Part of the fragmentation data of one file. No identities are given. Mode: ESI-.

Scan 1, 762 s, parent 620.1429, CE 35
212.9714=5,
355.0474=12,
372.0517=7,
381.0655=5,
396.0538=33,
397.0606=15,
409.0628=29,
411.0423=6,
424.0513=23,
451.0770=19,
487.1166=5,
512.0748=100,
513.0802=30,
574.1328=5

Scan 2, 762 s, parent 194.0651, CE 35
149.9586=100

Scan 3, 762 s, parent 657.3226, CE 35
589.2121=7,
589.3275=100,
590.2184=2,
590.3313=21,
611.3073=1

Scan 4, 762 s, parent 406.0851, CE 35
175.0432=2,
229.1681=2,
255.0075=100,
256.0110=6,
359.1704=2

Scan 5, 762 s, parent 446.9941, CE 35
212.0017=100,
213.0054=5,
232.8740=2,
314.9483=1,
378.8571=1

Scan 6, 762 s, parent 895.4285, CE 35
283.1130=100,
284.1165=8,
589.2114=73,
589.3261=3,
590.2150=15,
599.2528=5,
611.2996=3,
757.2877=14,
758.2914=2

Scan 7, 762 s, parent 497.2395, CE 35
175.0243=13,
193.0348=32,
212.0017=22,
319.1907=15,
320.9952=23,
321.2065=15,
337.0769=30,
399.1266=12,
429.0814=29,
429.1764=13,
429.2127=15,
437.2172=38,
462.0022=100,
479.2279=52

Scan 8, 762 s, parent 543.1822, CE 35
173.0577=11,
175.0372=1,
193.0648=6,
349.1216=4,
367.1335=100,
368.1372=13,
369.1132=26,
370.1168=3,
497.0350=1,
525.1691=51,
526.1728=9

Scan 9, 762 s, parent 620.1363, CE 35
212.9647=5,
355.0408=12,
372.0450=7,
381.0588=5,
396.0470=32,
397.0540=16,
409.0561=29,
411.0358=6,
424.0446=24,
451.0704=19,
487.1101=5,
512.0681=100,
513.0738=30,
574.1261=5

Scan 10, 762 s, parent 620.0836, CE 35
212.9482=5,
355.0113=13,
372.0142=7,
381.0269=5,
396.0140=34,
397.0212=20,
409.0219=32,
411.0014=7,
424.0091=24,
451.0324=29,
487.0693=6,
512.0250=100,
513.0305=34,
574.0782=5

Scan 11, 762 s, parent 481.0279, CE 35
283.0816=1,
326.9634=2,
413.0396=11,
413.1423=1,
414.0424=2,
422.9994=2,
426.9410=1,
435.0213=100,
436.0248=12

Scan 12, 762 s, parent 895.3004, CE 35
283.1020=4,
589.2005=100,
590.2042=20

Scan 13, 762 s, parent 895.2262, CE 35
283.0815=4,
589.1530=100,
590.1558=17

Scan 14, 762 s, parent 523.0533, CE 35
216.9806=6,
217.0168=2,
238.9626=4,
363.0386=2,
385.0205=18,
386.0238=2,
443.0953=100,
444.0987=17

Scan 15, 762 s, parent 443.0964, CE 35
137.0237=28,
138.0270=2,
175.0242=5,
193.0347=2,
267.1596=1,
283.0818=100,
284.0852=10,
306.9503=2,
374.8641=2,
374.9378=3,
374.9745=2,
397.0460=1,
407.9469=5,
425.1815=1

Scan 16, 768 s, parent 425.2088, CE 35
161.0629=15,
175.0434=21,
193.0555=11,
234.0079=8,
249.0331=78,
249.1017=21,
249.1601=100,
250.1635=10,
356.8663=19,
356.9567=12,
356.9794=8,
357.1547=30,
365.1821=28,
379.1391=9

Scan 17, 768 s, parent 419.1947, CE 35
113.0341=15,
175.0404=34,
176.0437=2,
193.0528=7,
221.0654=12,
243.0495=4,
243.0788=3,
243.1458=100,
244.1493=11,
306.9537=2,
339.0433=2,
351.1020=25,
372.9283=3,
375.1041=2

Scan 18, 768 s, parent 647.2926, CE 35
283.1116=2,
341.0759=6,
343.0728=1,
511.2680=1,
579.2613=5,
580.0007=9,
580.2639=1,
589.2144=8,
589.3276=100,
590.2129=2,
590.3312=22

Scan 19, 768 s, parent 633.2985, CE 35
457.2647=2,
515.2709=2,
557.2809=2,
573.2757=18,
574.2791=4,
615.2862=100,
616.2895=19

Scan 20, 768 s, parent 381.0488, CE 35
125.0358=2,
205.0001=100,
205.0699=1,
206.0039=5,
255.0054=3,
283.1091=1,
301.0844=6,
345.1860=3

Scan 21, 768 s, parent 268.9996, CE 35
80.9727=1,
121.0409=3,
161.0372=16,
162.0406=1,
200.9000=2,
201.1323=2,
225.0051=100,
226.0088=7

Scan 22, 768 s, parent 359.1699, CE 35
113.0359=79,
131.0480=3,
175.0422=65,
176.0455=3,
183.1208=83,
184.1243=7,
193.0544=100,
194.0578=5,
255.0065=3,
268.9998=6,
290.9332=5,
291.9120=16,
331.0932=7,
341.0788=8

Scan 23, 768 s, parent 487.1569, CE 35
175.0430=1,
311.1080=100,
312.1116=11,
351.1044=4,
427.2385=2

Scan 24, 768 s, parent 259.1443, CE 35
179.1254=1,
180.0844=4,
197.1377=4,
215.1498=100,
216.1535=12,
241.1318=5

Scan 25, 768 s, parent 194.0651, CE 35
149.9972=100,
151.0286=2

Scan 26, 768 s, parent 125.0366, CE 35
69.0412=9,
81.0425=100,
95.0228=2,
96.0262=5,
96.0546=4,
96.9694=5,
97.0390=40,
97.0752=3,
107.0241=7,
125.0360=2

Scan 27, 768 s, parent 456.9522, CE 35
137.0237=2,
172.9907=1,
216.9806=41,
217.9844=2,
238.9628=3,
274.9493=1,
297.0377=2,
318.9195=9,
366.9047=3,
367.0345=1,
376.9945=100,
377.9977=12,
411.0606=2,
412.0741=1

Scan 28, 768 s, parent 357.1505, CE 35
113.0323=23,
175.0386=19,
181.1014=22,
193.0509=100,
194.0544=4,
248.9694=3,
277.1321=3,
288.9584=5,
299.0097=8,
312.8676=4,
312.9800=4,
313.0649=3,
314.0730=16,
338.9181=4

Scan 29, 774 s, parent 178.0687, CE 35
133.9970=100,
135.0688=7

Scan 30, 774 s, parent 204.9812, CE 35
123.0173=65,
125.0140=100

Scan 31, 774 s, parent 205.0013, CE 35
123.0322=63,
125.0011=100,
125.9815=1,
126.0183=1,
163.9780=1,
164.0531=1

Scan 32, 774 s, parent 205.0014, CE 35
123.0249=67,
124.0582=1,
124.1577=1,
124.9942=100,
125.9552=1,
126.0346=1,
164.0394=2,
164.1191=1

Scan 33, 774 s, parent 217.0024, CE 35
97.0008=2,
97.0169=2,
136.9883=100,
137.9673=2,
138.0330=2,
172.9571=44

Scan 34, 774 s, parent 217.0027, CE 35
97.0304=2,
97.0959=2,
137.0113=100,
137.9626=6,
172.9471=44

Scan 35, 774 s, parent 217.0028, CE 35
96.9741=2,
97.0436=2,
137.0496=100,
137.9975=2,
138.0355=2,
172.9023=40

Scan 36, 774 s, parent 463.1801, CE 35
141.0166=42,
185.0428=100,
189.0765=6,
211.0585=6,
229.0691=8,
233.1028=7,
255.0848=6,
273.0954=17,
277.1290=10,
299.1109=6,
321.1552=21,
339.1658=5,
343.1377=6,
365.1814=12

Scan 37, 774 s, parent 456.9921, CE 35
137.0342=4,
173.0046=2,
216.9986=100,
218.0023=6,
238.9828=6,
280.0129=2,
313.0109=2,
336.9590=2,
358.0849=3,
377.0272=24,
378.0308=3,
410.0315=2,
414.0250=3,
431.0736=1

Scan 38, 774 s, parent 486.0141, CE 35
212.0016=16,
272.8284=17,
283.8927=16,
301.8857=13,
309.9802=11,
311.0764=11,
325.9032=39,
343.9134=100,
343.9804=11,
367.1029=30,
406.0562=20,
442.0922=10,
448.0232=28,
450.0184=20

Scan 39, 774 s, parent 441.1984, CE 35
339.1657=14,
340.1691=2,
383.1919=100,
384.1952=15,
397.2078=1

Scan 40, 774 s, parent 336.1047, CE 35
113.0348=13,
131.0473=5,
157.0289=1,
159.1174=1,
160.0555=3,
175.0411=22,
193.0537=100,
194.0571=6,
217.0017=5,
263.0027=2,
268.9990=2,
290.0621=6,
290.9320=2,
317.1436=5

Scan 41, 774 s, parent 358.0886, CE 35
113.0353=9,
116.0618=8,
133.0271=8,
135.0194=11,
153.0316=13,
155.0110=100,
158.0764=7,
160.0558=35,
182.0398=7,
202.0703=28,
215.0379=29,
224.0544=7,
242.0667=8,
254.0678=12

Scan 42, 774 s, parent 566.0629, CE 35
198.8655=9,
270.9231=15,
314.9493=15,
358.9754=33,
375.9779=10,
403.0016=10,
418.9965=8,
446.9947=7,
447.0275=100,
448.0308=13,
463.0226=17,
464.0301=29,
491.0539=12,
508.0565=36

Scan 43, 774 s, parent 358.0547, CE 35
113.0238=8,
116.0500=8,
133.0136=8,
135.0058=10,
153.0163=13,
154.9956=100,
158.0605=7,
160.0398=35,
182.0217=7,
202.0504=28,
215.0168=27,
224.0324=7,
242.0431=8,
254.0431=11

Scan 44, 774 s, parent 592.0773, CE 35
357.9658=4,
401.9920=6,
446.0182=15,
473.0419=3,
490.0443=100,
491.0471=13,
494.7546=3,
525.1511=7,
534.0705=24,
535.0735=4,
548.0863=4,
554.0800=12,
555.0825=4,
556.0782=7

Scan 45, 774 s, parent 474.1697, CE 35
158.0543=11,
175.0434=5,
293.0688=4,
298.1209=10,
299.1243=2,
334.1027=100,
335.1067=14,
346.0824=4,
358.0902=2,
427.9536=2,
428.9548=2,
432.0904=9,
440.1775=3,
456.1559=2

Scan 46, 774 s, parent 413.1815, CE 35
175.0414=2,
194.0483=2,
345.1877=100,
346.1914=16,
367.0678=4

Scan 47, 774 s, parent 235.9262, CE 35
101.9397=31,
116.9269=5,
137.0214=4,
145.9325=100,
146.9297=2,
153.0543=1,
178.0487=2,
190.8503=1,
191.0671=2,
193.0830=6

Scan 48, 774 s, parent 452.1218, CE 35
180.0315=9,
182.0473=2,
199.0933=7,
209.0785=3,
225.0750=14,
253.0725=100,
254.0762=8,
271.0848=97,
272.0884=7,
381.1377=4,
384.9322=4,
407.0698=2,
434.1085=14,
435.1126=2

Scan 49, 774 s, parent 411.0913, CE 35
139.0009=4,
193.0553=1,
209.0783=2,
225.0748=7,
235.0852=3,
253.0723=90,
254.0760=9,
271.0846=100,
272.0882=8,
342.8588=2,
343.1253=2,
343.1737=6,
366.9782=1,
393.0781=10

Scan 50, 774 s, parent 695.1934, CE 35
358.0826=100,
359.0863=11,
552.1425=4

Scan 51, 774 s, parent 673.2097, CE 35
193.0484=7,
336.0988=100,
337.1026=11,
512.0687=1

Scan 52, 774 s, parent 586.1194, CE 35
212.0018=6,
394.0932=9,
408.0722=5,
453.1060=97,
454.1089=15,
456.0939=5,
468.0926=26,
488.7378=6,
496.1244=100,
497.1287=13,
539.9851=7,
541.1227=78,
542.1252=13,
550.0882=15

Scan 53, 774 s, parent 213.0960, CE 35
71.0556=4,
79.9635=3,
80.9714=2,
107.0954=2,
114.0654=2,
125.1077=20,
132.0567=5,
148.0531=3,
151.0895=6,
151.1259=2,
169.1017=100,
169.1382=2,
170.1052=7,
195.1199=2

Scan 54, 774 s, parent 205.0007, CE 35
79.9648=5,
80.9727=2,
123.0202=65,
124.0237=2,
125.0360=100,
126.0396=3,
161.8650=1

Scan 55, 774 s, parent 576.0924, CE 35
173.0033=1,
216.9971=100,
218.0009=5,
238.9813=6,
358.0834=2,
400.0439=8,
415.0301=3,
433.0416=4,
438.0472=2,
496.1274=10,
497.1306=2

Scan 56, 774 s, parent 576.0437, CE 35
216.9805=88,
217.9840=4,
238.9626=6,
254.9812=3,
294.9736=4,
358.0538=9,
359.0568=1,
400.0114=6,
414.9959=3,
433.0055=4,
438.0107=21,
439.0137=3,
496.0856=100,
497.0887=18

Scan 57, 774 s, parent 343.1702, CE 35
113.0324=24,
149.1086=11,
157.0264=9,
167.0482=7,
167.1209=56,
175.0388=10,
193.0511=9,
283.0138=8,
283.1066=13,
284.0783=6,
299.1268=8,
325.1095=20,
325.1573=100,
326.1610=11

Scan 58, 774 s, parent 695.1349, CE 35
358.0538=100,
359.0566=11,
552.0962=4

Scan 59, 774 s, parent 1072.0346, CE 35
771.9063=6,
772.4057=6,
780.9123=23,
781.4140=16,
781.9154=5,
908.9556=3,
917.4663=30,
917.9666=28,
918.4669=13,
926.4729=100,
926.9742=90,
927.4755=38,
1054.0205=3,
1054.5199=3

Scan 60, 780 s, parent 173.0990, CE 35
111.0830=100,
112.0808=1,
112.1189=1,
129.0439=1

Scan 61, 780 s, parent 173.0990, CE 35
111.1138=100,
112.0947=1,
129.0771=1,
129.0957=1,
155.0419=1

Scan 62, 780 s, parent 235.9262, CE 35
101.9405=27,
116.9276=1,
145.9303=100,
146.9315=1,
178.0504=4,
190.8516=2,
191.0691=2,
191.9180=1,
192.9589=1

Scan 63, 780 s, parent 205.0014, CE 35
123.0206=65,
124.1322=2,
125.0032=100,
125.9163=2,
126.0490=1,
164.0062=2,
164.0478=2

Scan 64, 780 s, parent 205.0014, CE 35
123.0118=68,
124.9781=100,
125.9416=1,
126.0064=1,
164.0292=3

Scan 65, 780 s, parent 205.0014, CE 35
123.0761=63,
125.0159=100,
125.9441=1,
126.0167=2,
164.0097=1,
164.0475=2

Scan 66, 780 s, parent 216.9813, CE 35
97.0533=2,
137.0172=100,
137.8897=2,
138.0076=1,
172.9455=26

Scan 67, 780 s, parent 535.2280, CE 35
175.0370=9,
216.9973=8,
345.1625=19,
358.0838=9,
359.1800=33,
360.1825=7,
375.0461=8,
467.0109=7,
475.2088=15,
503.1977=17,
504.2013=6,
517.2149=37,
518.2208=100,
519.2249=20

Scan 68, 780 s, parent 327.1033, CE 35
85.0372=5,
95.0225=9,
103.0131=2,
113.0348=100,
114.0382=4,
151.0542=35,
152.0574=2,
175.0412=58,
190.9462=3,
196.9029=3,
237.9796=3,
283.0903=4,
283.9589=4,
309.1624=3

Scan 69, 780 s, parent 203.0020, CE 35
80.9656=16,
108.0195=2,
123.0483=100,
124.0459=10,
130.0847=1,
139.0370=2,
157.1197=3,
158.0575=4,
158.1150=3,
159.8508=2,
186.0518=4,
186.0621=2,
187.9738=3,
187.9846=2

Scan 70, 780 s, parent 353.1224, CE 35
95.0236=8,
113.0358=100,
114.0392=4,
175.0421=50,
177.0732=28,
193.0544=16,
262.8840=15,
272.9685=3,
280.8966=5,
284.9840=4,
295.1693=4,
296.0139=4,
308.9422=5,
334.1681=4

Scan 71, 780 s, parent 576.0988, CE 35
173.0096=1,
217.0037=100,
218.0073=5,
238.9878=6,
329.0924=10,
343.0728=8,
358.0900=12,
359.0941=1,
400.0504=8,
415.0360=3,
433.0482=4,
438.0536=9,
496.1337=39,
497.1375=7

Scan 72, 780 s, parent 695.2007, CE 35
358.0899=100,
359.0935=10,
552.1499=4,
612.7253=1

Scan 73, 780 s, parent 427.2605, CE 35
149.0979=35,
193.1283=14,
237.1587=100,
238.1623=12,
281.1890=10,
295.1693=7,
321.1876=9,
325.2192=42,
326.2230=9,
339.1998=24,
359.0936=8,
365.2176=13,
383.2298=52,
384.2337=9

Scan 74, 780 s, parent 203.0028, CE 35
80.9645=10,
123.0426=100,
124.0459=5,
139.0370=1,
157.1197=1,
158.0575=2,
158.1150=1,
159.8508=1,
186.0515=2,
187.9738=2

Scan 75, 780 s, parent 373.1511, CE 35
108.0335=16,
113.0367=57,
123.0584=63,
175.0429=66,
197.0659=42,
197.1021=100,
225.9106=12,
249.0868=63,
293.1438=26,
304.9433=19,
313.1239=29,
328.1193=13,
330.0042=20,
355.1380=43

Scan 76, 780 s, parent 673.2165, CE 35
193.0554=7,
336.1058=100,
337.1096=10,
358.0895=1

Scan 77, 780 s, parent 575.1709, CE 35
175.0239=18,
216.9805=44,
329.0587=16,
339.1166=64,
343.0380=14,
357.1159=16,
358.0536=25,
398.1595=14,
401.0898=100,
402.0247=22,
438.0103=15,
460.1035=12,
496.0851=75,
557.1588=31

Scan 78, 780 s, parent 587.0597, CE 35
193.0347=15,
227.9966=43,
228.0327=15,
249.9786=95,
250.9817=5,
336.0692=36,
337.0727=3,
358.0538=10,
411.0268=8,
411.0630=6,
426.0110=15,
443.0258=4,
444.0214=100,
445.0247=12

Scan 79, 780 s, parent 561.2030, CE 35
175.0369=38,
216.9972=7,
325.1278=100,
326.1309=17,
343.1676=8,
358.0838=14,
400.0637=28,
419.0825=11,
426.0771=13,
440.1499=14,
457.1813=7,
494.0696=15,
543.1899=52,
544.1928=10

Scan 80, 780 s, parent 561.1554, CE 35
175.0241=32,
177.0546=5,
325.1010=100,
326.1042=16,
358.0541=8,
400.0298=14,
408.1408=6,
419.0486=9,
426.0416=7,
440.1121=13,
457.1427=9,
494.0277=8,
543.1439=44,
544.1468=6

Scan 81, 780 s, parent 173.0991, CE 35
111.0701=100

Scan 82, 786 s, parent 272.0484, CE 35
95.9839=3,
192.0835=100,
193.0873=9,
227.0576=1,
229.0379=2,
243.0770=4,
253.1675=4,
256.0822=1

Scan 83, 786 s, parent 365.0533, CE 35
109.0402=1,
175.0417=1,
189.0046=100,
190.0084=5,
255.0063=5,
285.0890=10,
286.0919=1,
347.0892=1

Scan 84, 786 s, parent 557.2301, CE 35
511.1540=100,
512.0368=21

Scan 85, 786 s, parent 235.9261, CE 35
88.0396=2,
101.9404=18,
116.9278=7,
145.9299=100,
147.0439=1,
177.0546=1,
191.0697=2,
192.1019=2,
192.9583=2,
194.0811=25

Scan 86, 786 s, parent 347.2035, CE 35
113.0348=47,
114.0376=3,
116.0215=2,
117.0294=2,
129.0313=12,
157.0284=28,
171.1544=3,
175.0404=10,
229.1658=7,
287.1762=5,
300.9619=8,
310.9340=4,
329.1906=100,
330.1943=16

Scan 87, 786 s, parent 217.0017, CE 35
79.9645=1,
93.0430=2,
96.9689=14,
137.0370=100,
138.0405=5,
172.1230=1,
173.0074=35,
174.0111=1

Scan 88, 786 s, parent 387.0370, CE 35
189.0044=23,
190.0081=1,
210.9884=30,
211.9920=1,
257.0589=2,
307.0726=100,
308.0762=11,
312.0811=2,
325.0307=2,
327.0100=3,
368.1434=1,
369.0245=2

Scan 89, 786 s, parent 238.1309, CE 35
74.0313=97,
100.0130=41,
108.0552=33,
109.0757=43,
119.0974=61,
137.1098=37,
150.1062=77,
163.0915=27,
173.0074=94,
176.1244=81,
194.1002=46,
194.9915=60,
213.0037=100,
221.1003=49

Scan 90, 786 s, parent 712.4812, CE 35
427.2610=100,
428.2647=13

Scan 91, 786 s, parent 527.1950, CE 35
453.1876=7,
454.1896=2,
482.2055=1,
483.2001=100,
484.2035=17,
509.1821=10,
510.1858=3
